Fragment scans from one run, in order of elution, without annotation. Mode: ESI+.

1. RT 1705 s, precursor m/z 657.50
strong (above 30% of base peak)	375.26	319.16
medium (5-30%)	657.52	639.48	638.91	609.68	599.11	588.96	521.01	503.15	479.30	467.01	383.11	315.23
weak (below 5%)	488.90

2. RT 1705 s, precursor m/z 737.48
strong (above 30% of base peak)	677.29	509.21	469.24
medium (5-30%)	737.46	719.39	600.27	524.91
weak (below 5%)	575.50	392.63

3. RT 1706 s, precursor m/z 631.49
strong (above 30% of base peak)	631.54	613.26	469.34	375.39	319.10
medium (5-30%)	603.40	594.74	587.29	584.72	573.35	571.44	563.36	513.31	502.96	417.03	405.21	372.39	335.00

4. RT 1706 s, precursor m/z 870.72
strong (above 30% of base peak)	870.57	613.41
medium (5-30%)	319.15
weak (below 5%)	826.53	824.54	812.30	802.10	776.45	614.80	587.59	541.11

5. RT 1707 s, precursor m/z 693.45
strong (above 30% of base peak)	633.41	505.27	437.22
medium (5-30%)	693.78	675.49	647.41	624.61	619.28	573.31	556.70	519.33	320.17	227.34	211.12
weak (below 5%)	438.25	395.97	395.28	309.31

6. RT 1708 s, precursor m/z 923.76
strong (above 30% of base peak)	642.44	641.40	640.45
medium (5-30%)	865.82	865.26	805.60	671.10	643.50	639.45	627.63	626.72	321.24	320.31	319.29
weak (below 5%)	889.30	881.16	879.65	675.58

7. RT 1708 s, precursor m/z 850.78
strong (above 30% of base peak)	791.56	578.45
medium (5-30%)	834.52	833.64	805.18	791.04	731.49	667.42	577.27	567.53	555.32	552.49	551.59
weak (below 5%)	623.06	611.67	309.21

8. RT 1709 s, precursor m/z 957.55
strong (above 30% of base peak)	705.37	655.35
medium (5-30%)	795.47
weak (below 5%)	493.44

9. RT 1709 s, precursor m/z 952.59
strong (above 30% of base peak)	952.46
medium (5-30%)	891.51	789.68	655.46
weak (below 5%)	905.79	904.73	831.44	771.75	667.03	653.67	649.60	641.58	639.37	509.36

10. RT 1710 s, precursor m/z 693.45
strong (above 30% of base peak)	506.34	505.31	438.29	437.32
medium (5-30%)	693.58	676.80	664.35	663.32	658.62	635.58	634.44	606.26	592.21	491.15	352.08	249.13	227.14	211.14

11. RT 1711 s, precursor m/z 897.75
strong (above 30% of base peak)	897.64
weak (below 5%)	640.44	639.53	614.55	613.57	320.33	319.12

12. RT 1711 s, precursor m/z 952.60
strong (above 30% of base peak)	952.51	892.43	790.58	656.47
medium (5-30%)	934.61	903.44	868.76	789.71	749.14	699.58	672.48	670.56	654.57	653.60	640.39	611.46	416.47	309.23

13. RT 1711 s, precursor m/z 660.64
strong (above 30% of base peak)	353.32	308.30
medium (5-30%)	642.54	601.35	336.45

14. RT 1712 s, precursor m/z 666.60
strong (above 30% of base peak)	607.42	606.41
medium (5-30%)	648.38	635.97	631.42	625.52	608.24	605.51	599.57	584.37	553.22	547.01	546.42	540.95	502.96	478.22	410.19	409.16

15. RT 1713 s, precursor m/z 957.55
strong (above 30% of base peak)	706.29	656.30	655.38
medium (5-30%)	796.53	705.40
weak (below 5%)	494.34

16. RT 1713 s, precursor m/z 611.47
strong (above 30% of base peak)	593.38	551.40	519.58	309.32
medium (5-30%)	611.58	569.61	569.00	537.41	527.53	506.44	501.38	435.20	423.52	421.30	355.29	285.28	283.17	267.21

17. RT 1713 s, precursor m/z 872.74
strong (above 30% of base peak)	872.74
medium (5-30%)	615.52	321.39
weak (below 5%)	855.66	854.43	812.46	804.33	735.24	616.65	614.60	594.58	593.30	573.71

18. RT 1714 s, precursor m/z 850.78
strong (above 30% of base peak)	850.45
medium (5-30%)	790.29	730.49	577.52
weak (below 5%)	833.19	832.54	827.49	790.79	782.42	751.09	722.30	689.33	672.41	664.31	594.60	554.10	551.46	461.26

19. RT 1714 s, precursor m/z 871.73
strong (above 30% of base peak)	871.75
medium (5-30%)	614.51
weak (below 5%)	853.20	841.74	816.26	811.76	616.80	615.49	613.58	593.39	561.68	545.50	533.25	519.11	487.24	321.45	320.21	319.32

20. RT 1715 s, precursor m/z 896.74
strong (above 30% of base peak)	896.71
medium (5-30%)	639.43	613.48	319.15
weak (below 5%)	836.43

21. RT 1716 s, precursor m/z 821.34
strong (above 30% of base peak)	821.12	761.44
medium (5-30%)	803.39	802.46	782.86	775.39	760.45	743.66	708.78	705.66	701.35	700.35	684.78	641.27	639.50	632.50	591.27	523.30

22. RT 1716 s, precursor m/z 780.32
strong (above 30% of base peak)	764.09
medium (5-30%)	763.10	550.22	510.12	509.16
weak (below 5%)	720.43	549.21

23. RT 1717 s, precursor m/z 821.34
strong (above 30% of base peak)	762.38	761.46
medium (5-30%)	821.53	804.07	780.17	763.25	754.50	715.55	702.44	701.45	687.74	650.17	642.64	641.19	565.59	439.38	254.98

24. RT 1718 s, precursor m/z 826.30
strong (above 30% of base peak)	826.53	825.97	765.36	639.45
medium (5-30%)	807.33	779.87	768.70	767.57	766.15	727.44	706.48	653.53	641.23	566.41	551.73	529.58	486.73	267.39

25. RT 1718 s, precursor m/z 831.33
strong (above 30% of base peak)	831.60
medium (5-30%)	831.08	813.38	812.62	788.45	787.53	784.71	753.14	694.61	574.33	459.40
weak (below 5%)	794.47	771.41	770.87	691.22	670.68	503.50	474.37

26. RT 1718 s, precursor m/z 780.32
strong (above 30% of base peak)	765.08	764.02
medium (5-30%)	721.40	551.51	550.22	510.10
weak (below 5%)	511.16

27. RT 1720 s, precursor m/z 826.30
strong (above 30% of base peak)	826.69	809.35	783.46	768.55	759.17	744.45	704.62	639.60	531.21	529.36
medium (5-30%)	767.63	766.07	758.48	725.61	690.70	676.65	542.20	530.14

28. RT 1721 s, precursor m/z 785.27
strong (above 30% of base peak)	785.45	767.10	641.35	613.45	529.22	489.58
medium (5-30%)	768.47	741.49	683.15	668.62	664.36	543.25	530.43	515.40	503.25	501.29	491.61	487.44

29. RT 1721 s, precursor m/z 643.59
strong (above 30% of base peak)	643.53	625.44	606.86	506.78
medium (5-30%)	628.61	626.41	598.99	583.26	575.75	574.49	555.34	531.55	519.50	476.09	375.22	336.28	335.40	307.35

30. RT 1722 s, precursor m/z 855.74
strong (above 30% of base peak)	599.47
medium (5-30%)	856.02	842.40	838.64	821.39	600.34	577.46	573.43	558.39
weak (below 5%)	784.61	771.07	722.45

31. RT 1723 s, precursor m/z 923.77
strong (above 30% of base peak)	641.40	639.44
medium (5-30%)	627.54	321.33	319.09
weak (below 5%)	640.50

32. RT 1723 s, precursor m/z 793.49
strong (above 30% of base peak)	793.43	517.24
medium (5-30%)	733.40	491.48	489.35

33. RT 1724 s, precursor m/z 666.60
strong (above 30% of base peak)	631.27	608.40	607.39	598.61	547.20	530.99
medium (5-30%)	649.83	649.10	623.59	606.66	599.78	526.40	511.31	509.04	451.23	400.92	302.32	235.42

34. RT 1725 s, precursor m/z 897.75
strong (above 30% of base peak)	641.46	615.49	613.44
medium (5-30%)	642.64	640.54	616.46	614.28	321.29	319.21
weak (below 5%)	599.56

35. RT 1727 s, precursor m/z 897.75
strong (above 30% of base peak)	642.52	641.51	616.47
medium (5-30%)	881.06	643.40	635.00	615.37	614.50	613.49	347.54	321.29	320.46	319.24
weak (below 5%)	841.13	762.92	649.24	322.23

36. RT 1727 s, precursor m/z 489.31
strong (above 30% of base peak)	489.41	309.06	291.22
medium (5-30%)	471.12	433.18	421.06	420.53	408.35	377.09	362.63	352.96	253.07
weak (below 5%)	442.90	429.01	406.41	310.12

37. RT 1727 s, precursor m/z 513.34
strong (above 30% of base peak)	513.36	495.29	412.42	411.24
medium (5-30%)	496.15	494.53	490.04	485.53	468.08	431.04	426.82	391.19	362.25	353.92	351.43	346.98	345.18	257.19

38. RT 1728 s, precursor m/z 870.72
strong (above 30% of base peak)	870.63	613.44
medium (5-30%)	319.22
weak (below 5%)	754.10	734.40	614.63	587.77

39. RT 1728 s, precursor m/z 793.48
strong (above 30% of base peak)	734.48	543.26	492.26	491.23
medium (5-30%)	793.73	776.45	725.73	544.27	518.32	517.43
weak (below 5%)	733.65	614.61	519.09	468.17	411.18

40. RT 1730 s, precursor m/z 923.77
strong (above 30% of base peak)	642.51	641.51	640.45	639.54	319.39
medium (5-30%)	907.41	906.75	865.58	793.32	670.89	650.03	613.49	611.54	603.02	322.30	321.44	320.19	263.03

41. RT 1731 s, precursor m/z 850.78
strong (above 30% of base peak)	793.48	791.49	578.48	577.59
medium (5-30%)	833.53	814.84	806.39	735.47	731.48	700.27	699.72	671.58	569.36	567.50	555.77	552.53	551.36	391.46

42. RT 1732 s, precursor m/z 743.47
strong (above 30% of base peak)	493.37	491.30
medium (5-30%)	683.35	487.42
weak (below 5%)	613.67

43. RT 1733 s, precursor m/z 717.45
strong (above 30% of base peak)	489.20	469.26
weak (below 5%)	717.37

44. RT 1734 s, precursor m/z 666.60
strong (above 30% of base peak)	666.29	649.70	649.19	639.40	623.26	622.07	620.29	607.47	606.47	598.36	530.53	355.61
medium (5-30%)	648.32	630.60	547.42	529.32	462.78	257.75

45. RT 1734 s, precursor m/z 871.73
strong (above 30% of base peak)	615.52
medium (5-30%)	871.66	814.37	616.76	614.64	321.39

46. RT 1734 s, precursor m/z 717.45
strong (above 30% of base peak)	490.25	489.22	469.23
medium (5-30%)	717.57	470.34

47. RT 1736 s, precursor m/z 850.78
strong (above 30% of base peak)	850.42
medium (5-30%)	790.37	577.40
weak (below 5%)	832.41	730.52	729.31	568.17	551.75	551.22

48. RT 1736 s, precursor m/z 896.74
strong (above 30% of base peak)	897.05	896.55	639.51
medium (5-30%)	613.48	319.19
weak (below 5%)	879.52

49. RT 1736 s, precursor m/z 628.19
strong (above 30% of base peak)	610.40	609.34	592.63	567.37	545.23	543.73	491.87	491.25	445.00	415.95	385.15	371.11	364.99	355.07	267.01
medium (5-30%)	593.16	591.56	375.20

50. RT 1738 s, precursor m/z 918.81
strong (above 30% of base peak)	900.72	883.27	844.22	836.66	798.51	646.99	634.69	601.27
medium (5-30%)	857.92	845.34	785.72	781.72	742.38	714.60	654.45	633.33	617.59	481.46

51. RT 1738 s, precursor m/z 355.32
strong (above 30% of base peak)	332.07	314.23	313.19
medium (5-30%)	331.00	296.19	295.20
weak (below 5%)	128.98

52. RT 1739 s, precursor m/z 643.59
strong (above 30% of base peak)	626.33
medium (5-30%)	627.06	609.40	587.11	567.06	539.68	537.37	533.41	528.72	518.70	508.11	507.02	467.06	417.31	412.35	371.13	353.26	280.24

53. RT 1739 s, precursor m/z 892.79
strong (above 30% of base peak)	833.50	773.46
medium (5-30%)	875.70	863.64	858.51	834.02	825.03	756.83	736.53	717.55	713.60	669.25	634.65	612.23	601.70	591.42	577.26	537.45

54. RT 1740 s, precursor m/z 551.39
strong (above 30% of base peak)	551.54	533.21	492.30	491.25	267.26
medium (5-30%)	534.20	507.46	494.13	493.19	479.31	469.31	451.57	425.37	424.84	383.37	376.56	365.28	211.16

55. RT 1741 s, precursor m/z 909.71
strong (above 30% of base peak)	653.43	613.38
medium (5-30%)	909.73	864.41	850.06	773.84	654.54	639.51	627.60	625.50
weak (below 5%)	812.34	614.53

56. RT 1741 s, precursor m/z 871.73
strong (above 30% of base peak)	616.58	615.48
medium (5-30%)	855.88	855.09	842.60	813.56	805.82	749.46	736.93	735.93	712.01	668.96	636.54	611.76	534.20	321.32	320.20	294.39

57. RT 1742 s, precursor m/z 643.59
strong (above 30% of base peak)	643.41	626.48	625.51	599.38	561.15	506.77
medium (5-30%)	615.16	614.21	585.43	584.52	583.50	561.94	517.57	420.91	381.15	375.06	372.82	340.14

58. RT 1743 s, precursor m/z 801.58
strong (above 30% of base peak)	801.52	613.36	505.42
medium (5-30%)	783.48	743.54	742.85	741.55	545.22	320.29	319.24
weak (below 5%)	782.65	744.25	643.56	577.49	519.75	434.24	417.24	379.53

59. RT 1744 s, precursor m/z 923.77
strong (above 30% of base peak)	641.56	639.49	319.19
medium (5-30%)	864.70	787.63	640.39	625.53	321.23
weak (below 5%)	642.47	627.68

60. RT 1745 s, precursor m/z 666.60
strong (above 30% of base peak)	649.47	607.31	530.71
medium (5-30%)	650.50	632.19	625.62	623.32	621.13	608.35	598.90	549.36	547.56	545.45	531.53	411.16	385.17	383.00	357.41

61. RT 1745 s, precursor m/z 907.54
strong (above 30% of base peak)	907.49	679.32
medium (5-30%)	847.45	846.59	770.58	631.27
weak (below 5%)	889.70	889.13	838.49	745.53	727.59	517.19

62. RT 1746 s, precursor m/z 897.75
strong (above 30% of base peak)	641.43	615.51	613.46
medium (5-30%)	642.42	614.45	599.52	321.17	320.32	319.20
weak (below 5%)	616.46

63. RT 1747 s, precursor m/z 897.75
strong (above 30% of base peak)	642.52	641.51	616.58	614.54
medium (5-30%)	831.26	727.63	643.47	615.66	613.47	600.56	322.12	321.35	319.26
weak (below 5%)	867.19	843.75	783.05	599.30	578.51

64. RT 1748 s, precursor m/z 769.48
strong (above 30% of base peak)	519.37	491.22
medium (5-30%)	769.50	751.62	709.39	517.32	493.38
weak (below 5%)	632.69	615.78

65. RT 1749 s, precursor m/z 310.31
strong (above 30% of base peak)	294.22	276.27	255.34	242.91	241.28	227.12	155.94	142.99
medium (5-30%)	269.34	248.06	212.97	199.15	184.15	171.19	170.14	142.11	129.11	113.95

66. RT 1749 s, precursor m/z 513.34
strong (above 30% of base peak)	513.45	496.12	495.27	285.34	251.17
medium (5-30%)	494.59	481.47	471.31	455.52	454.02	445.13	387.39	358.97	346.34	292.38	273.09	267.12	260.14

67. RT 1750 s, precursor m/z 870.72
strong (above 30% of base peak)	870.66	613.44
medium (5-30%)	319.22
weak (below 5%)	808.27

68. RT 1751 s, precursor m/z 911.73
strong (above 30% of base peak)	911.63
medium (5-30%)	614.58	613.37	513.43
weak (below 5%)	867.27	865.34	851.54	843.36	655.41	654.51	653.68	629.41	628.54	626.42	615.53	601.39	334.28	319.19

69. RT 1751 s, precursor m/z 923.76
strong (above 30% of base peak)	642.56	641.48	640.47
medium (5-30%)	907.52	865.48	788.74	667.63	639.54	628.31	603.66	322.08	321.22	320.27	319.35

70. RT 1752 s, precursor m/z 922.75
strong (above 30% of base peak)	922.60	639.47
medium (5-30%)	319.29
weak (below 5%)	862.60	650.61	641.65

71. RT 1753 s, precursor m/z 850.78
strong (above 30% of base peak)	791.52	578.42	577.51
medium (5-30%)	833.65	815.53	814.78	807.38	798.63	783.16	779.55	759.86	714.47	667.73	611.49	598.40	569.58	551.82	442.13

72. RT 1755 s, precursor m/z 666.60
strong (above 30% of base peak)	666.49	649.46	607.39	606.30	581.20	560.25	545.64	529.46	488.35	410.36	409.03	270.18
medium (5-30%)	648.40	638.20	535.31	530.78	411.37	393.35

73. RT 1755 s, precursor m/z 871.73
strong (above 30% of base peak)	615.39
medium (5-30%)	872.00	792.08	616.45	615.90	614.70	573.45	321.24	320.20
weak (below 5%)	689.86	594.37

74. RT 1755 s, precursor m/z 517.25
strong (above 30% of base peak)	517.53	500.26	499.40	498.32	482.89	476.20	457.23	448.92	399.27	380.64	349.04
medium (5-30%)	443.49	434.45	381.18	339.23	307.29	304.01	244.97

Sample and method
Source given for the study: sea water
Instrument: TSQ Vantage (Thermo Scientific)
Method: reverse phase LC, TSQ Vantage SRM, ESI
Material: surface seawater
Setting: coastal bay, surface water
Study: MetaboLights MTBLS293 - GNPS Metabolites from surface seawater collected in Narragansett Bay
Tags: sea water
